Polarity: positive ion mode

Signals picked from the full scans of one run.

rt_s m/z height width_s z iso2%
718 313.241 9.0e1 9 - -
718 401.288 1.8e2 16 - -
720 489.275 1.3e2 6 - -
720 357.262 1.9e2 17 - -
723 454.293 5.0e2 18 1 6
723 335.269 1.7e2 8 - -
724 579.289 1.3e2 4 - -
726 579.295 1.4e2 17 - -
726 496.337 1.4e3 18 1 -
726 498.353 1.1e2 18 - -
727 335.272 1.1e2 9 - -
746 480.312 9.2e1 15 - -
747 522.356 6.1e2 17 1 -
749 141.965 9.4e1 4 - -
751 523.360 1.7e2 11 1 -
762 141.963 9.3e1 8 - -
771 337.275 1.2e2 11 1 -
777 549.409 1.2e2 6 - -
779 337.274 9.9e1 5 1 -
782 465.220 2.1e2 13 - -
782 549.416 1.9e2 11 1 -
783 873.524 1.9e2 13 1 -
783 890.542 1.2e2 5 - -
783 531.406 3.3e2 16 1 -
784 895.503 4.1e2 15 1 24
784 711.469 2.0e2 16 1 17
784 466.219 1.2e2 14 2 -
784 465.723 9.3e1 13 - -
784 337.278 9.2e1 7 - -
785 890.555 1.2e2 10 - -
785 659.364 1.1e2 15 - -
799 353.271 1.3e2 12 - -
802 337.277 9.4e1 28 - -
806 447.252 9.4e1 17 - -
806 491.280 9.0e1 25 - -
809 465.263 1.2e2 26 - -
811 539.189 9.1e1 3 - -
814 505.256 1.5e2 16 - -
818 311.260 2.8e2 15 - -
820 505.249 1.2e2 6 - -
822 505.257 1.4e2 10 - -
823 539.197 8.6e1 6 - -
827 524.373 1.5e2 14 - -
837 139.988 1.1e2 95 - -
848 279.232 4.2e2 10 - -
848 335.154 2.0e2 9 1 41
849 270.095 1.2e2 5 - -
849 506.258 1.2e2 4 - -
849 280.236 1.1e2 6 - -
849 541.188 9.0e1 11 - -
850 539.198 1.5e2 11 1 -
851 335.260 2.0e2 4 - -
851 533.417 1.1e2 3 - -
852 497.313 3.5e2 10 1 -
852 271.090 1.6e2 13 1 37
854 385.695 8.5e1 8 - -
854 384.195 3.4e2 11 2 -
854 667.384 1.1e2 8 1 -
855 733.451 5.6e3 10 1 12
855 531.401 2.0e3 10 1 -
855 742.510 4.0e2 6 1 14
855 739.428 3.9e2 8 2 -
855 625.327 2.2e2 12 2 -
855 806.392 2.0e2 10 1 27
855 738.429 1.3e2 4 2 -
855 1249.657 1.3e2 10 - -
855 757.531 1.2e2 9 - -
855 667.372 1.2e2 6 - -
855 1094.663 9.8e1 6 1 -
855 728.496 5.4e2 9 1 17
855 335.260 2.4e2 7 1 -
855 1443.913 2.2e2 7 1 -
855 693.457 2.1e2 11 1 -
855 271.193 1.8e2 10 - -
855 627.341 1.2e2 11 - -
855 1251.663 8.6e1 10 - -
856 711.468 1.3e3 10 1 13
856 549.414 9.6e2 7 1 10
856 742.506 3.5e2 10 1 -
856 385.195 1.9e2 12 - -
856 263.239 1.5e2 10 - -
856 707.405 1.4e2 12 1 -
856 1193.741 1.3e2 10 1 30
856 337.274 1.2e2 4 - -
856 355.286 1.1e2 4 - -
856 756.529 2.8e2 10 - -
856 813.396 1.5e2 10 1 57
856 1095.168 9.2e1 6 2 -
857 599.410 1.8e2 8 - -
857 626.323 1.2e2 8 - -
857 633.414 1.5e2 9 1 -
857 617.417 1.5e2 10 1 24
858 600.419 3.5e2 7 1 -
858 433.244 1.1e2 11 - -
859 616.402 1.2e2 5 - -
863 578.199 8.7e1 15 - -
866 270.097 1.6e2 32 - -
866 313.273 1.2e2 5 - -
870 507.266 1.0e2 10 - -
870 483.273 8.9e1 17 - -
